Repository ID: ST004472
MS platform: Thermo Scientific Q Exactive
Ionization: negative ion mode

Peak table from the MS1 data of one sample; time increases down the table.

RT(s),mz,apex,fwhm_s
738,401.115,1.6e5,25
738,75.063,1.1e5,18
738,143.035,9.9e4,8
738,116.025,8.7e4,24
738,222.054,8.1e4,24
738,92.024,8.1e4,15
738,484.243,7.9e4,11
738,121.042,7.7e4,15
738,353.149,7.4e4,19
738,71.032,4.1e4,14
738,74.018,4.0e4,8
740,369.153,3.7e5,19
740,239.077,3.1e5,19
740,281.108,3.1e5,19
740,243.091,3.1e5,21
740,371.387,2.7e5,11
740,278.118,2.0e5,17
740,261.092,1.6e5,21
740,229.066,1.6e5,28
740,275.108,1.5e5,19
740,379.382,1.2e5,29
740,214.072,1.2e5,24
740,138.056,1.1e5,12
740,116.112,1.0e5,11
740,287.090,8.9e4,14
740,395.105,5.0e4,15
740,101.043,4.3e4,13
740,107.053,4.2e4,17
741,156.027,2.0e5,41
741,130.041,1.9e5,19
741,99.027,1.8e5,19
741,76.028,1.5e5,21
741,71.013,1.4e5,28
741,373.125,9.6e4,26
741,217.030,8.1e4,25
741,169.087,8.0e4,12
741,308.129,7.6e4,14
741,331.114,4.0e4,10
742,88.039,2.6e5,19
742,232.077,2.2e5,21
